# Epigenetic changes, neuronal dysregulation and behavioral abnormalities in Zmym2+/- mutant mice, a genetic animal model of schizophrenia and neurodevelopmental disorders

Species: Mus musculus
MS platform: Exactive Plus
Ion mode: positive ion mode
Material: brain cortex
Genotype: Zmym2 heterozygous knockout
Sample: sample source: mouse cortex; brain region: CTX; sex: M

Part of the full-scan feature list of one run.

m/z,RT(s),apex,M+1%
295.190,229,3.0e5,17
285.206,229,2.0e5,-
306.263,229,7.2e4,-
339.214,229,3.4e5,19
308.219,229,2.0e5,16
286.274,229,1.3e5,-
281.211,229,1.3e5,-
236.200,229,1.1e5,-
302.232,229,9.9e4,-
402.150,229,8.9e4,-
576.193,229,7.1e4,-
258.206,230,4.6e5,13
299.161,230,2.4e5,29
326.232,230,1.8e5,24
339.154,230,1.5e5,19
372.244,230,1.0e5,-
351.215,230,9.9e4,-
424.131,230,8.3e4,-
333.146,230,7.8e4,-
280.188,230,2.1e5,20
238.144,230,1.7e5,-
228.268,230,1.6e5,15
254.211,230,1.4e5,21
530.255,230,1.2e5,32
241.179,230,8.9e4,-
316.248,230,7.8e4,-
236.059,230,7.4e4,-
318.300,230,2.8e5,24
226.180,230,2.2e5,14
300.253,230,7.4e4,-
231.159,230,1.2e5,-
256.299,231,1.7e5,23
824.390,231,1.2e5,47
227.163,231,1.0e5,-
417.319,231,7.7e4,-
291.194,231,7.4e4,-
432.368,232,4.4e5,29
265.141,232,3.4e5,13
283.190,232,1.5e5,-
471.131,232,1.4e5,-
225.148,232,5.6e5,13
367.188,232,1.1e5,-
419.240,232,8.2e4,-
407.232,232,1.1e5,-
372.100,232,9.5e4,-
362.232,232,9.3e4,-
399.123,232,7.4e4,-
221.117,232,6.0e5,15
253.180,232,4.8e5,18
285.290,232,1.7e5,20
271.274,232,1.4e5,-
287.123,232,1.3e5,-
680.349,232,9.7e4,-
394.082,232,8.1e4,-
706.328,233,4.8e5,34
272.258,233,2.5e5,20
304.248,233,1.5e5,-
558.421,233,1.2e5,51
272.221,233,9.1e4,-
316.284,233,1.8e5,-
353.230,233,1.3e5,-
228.196,233,4.0e5,18
296.219,233,2.8e5,17
242.211,233,1.3e5,-
711.284,233,7.6e4,34
307.247,234,2.4e5,18
324.274,234,7.7e4,-
348.274,234,3.0e5,17
516.208,234,1.3e5,-
388.342,234,1.2e5,-
372.347,234,6.7e5,25
392.301,234,3.0e5,20
452.244,234,2.5e5,28
274.180,234,2.5e5,21
310.235,234,2.5e5,-
225.185,234,1.3e5,-
290.269,234,1.2e5,-
267.157,234,9.3e4,-
296.161,234,7.6e4,-
299.221,234,1.0e5,-
256.227,235,2.7e5,25
237.185,235,2.2e5,16
325.200,235,1.9e5,21
436.327,235,1.5e5,-
480.353,235,7.4e4,-
257.211,235,1.8e5,-
270.315,235,1.6e5,23
265.178,235,1.6e5,-
303.138,235,9.3e4,-
298.178,235,7.5e4,-
301.285,235,2.5e5,15
288.254,235,1.7e5,-
359.183,235,8.0e4,-
284.222,236,8.1e4,-
306.204,236,7.6e4,-
420.332,236,1.6e5,25
332.279,236,1.5e5,21
458.181,236,1.4e5,30
323.220,236,1.1e5,-
310.272,236,7.8e4,-
322.235,236,7.1e4,-
385.257,236,7.1e4,-
332.316,236,4.4e5,27
294.206,236,2.9e5,24
328.321,236,1.6e5,24
792.364,236,1.3e5,64
376.306,236,1.3e5,-
268.226,236,8.0e4,-
350.305,236,1.5e5,-
288.316,236,8.1e4,-
309.206,237,5.5e5,22
256.263,237,3.9e5,17
239.127,237,1.3e5,-
349.060,237,1.1e5,-
337.235,237,1.1e5,-
464.358,237,9.6e4,-
508.384,237,7.0e4,-
295.226,237,2.4e5,21
269.172,237,4.8e5,-
297.242,237,2.6e5,22
358.120,237,1.3e5,-
258.279,237,1.2e5,-
358.258,237,9.0e4,-
588.375,238,8.7e4,27
425.149,238,1.2e5,27
341.231,238,1.2e5,-
404.219,238,1.0e5,-
409.175,238,5.9e5,21
418.235,238,2.6e5,29
616.463,238,1.2e5,-
229.180,238,1.0e5,-
445.246,238,7.7e4,-
342.300,238,7.7e4,-
270.175,238,7.5e4,-
374.363,238,1.7e5,29
423.288,238,1.0e5,28
468.844,239,1.1e5,-
447.915,239,6.0e5,10
456.864,239,4.9e5,11
461.930,239,3.8e5,12
445.918,239,2.9e5,9
665.952,239,2.7e5,25
272.258,239,1.7e5,16
663.955,239,1.3e5,28
465.924,239,1.3e5,-
669.946,239,1.0e5,-
226.951,239,7.2e4,-
459.933,239,2.2e5,-
451.908,239,1.9e5,13
300.326,239,1.2e5,-
395.363,239,9.1e4,31
641.387,239,9.1e4,31
470.841,239,8.7e4,-
270.206,239,7.9e4,-
241.216,239,3.3e5,20
344.279,239,7.9e4,-
305.247,239,7.7e4,-
225.091,240,7.9e4,-
286.274,240,5.3e5,19
338.266,240,2.1e5,23
227.248,240,1.6e5,-
360.180,240,1.1e5,30
374.196,240,7.8e4,-
257.174,241,4.2e5,18
382.316,241,1.3e5,20
311.221,241,9.6e4,-
240.232,241,4.3e5,17
310.201,241,2.8e5,19
314.305,241,8.7e4,-
325.237,241,7.7e4,-
267.195,241,2.6e5,-
285.206,241,1.7e5,-
360.274,241,7.9e4,-
315.156,241,7.0e4,-
265.216,242,2.0e5,-
407.182,242,1.7e5,26
402.227,242,1.4e5,-
367.245,242,6.7e5,19
221.153,242,5.2e5,15
327.252,242,2.7e5,20
239.200,242,1.3e5,-
399.271,242,3.3e5,24
271.226,242,1.5e5,22
384.394,242,1.3e5,-
524.574,242,9.1e4,-
331.188,243,6.6e5,22
238.144,243,4.9e5,17
346.331,243,4.0e5,23
313.237,243,1.8e5,-
594.160,243,1.6e5,34
340.247,243,1.3e5,-
289.177,243,1.3e5,27
294.206,243,1.1e5,-
291.195,243,4.4e5,21
249.184,243,2.9e5,-
308.221,243,2.0e5,20
283.226,243,1.6e5,-
315.135,243,1.1e5,-
330.264,243,8.9e4,-
384.139,243,7.5e4,-
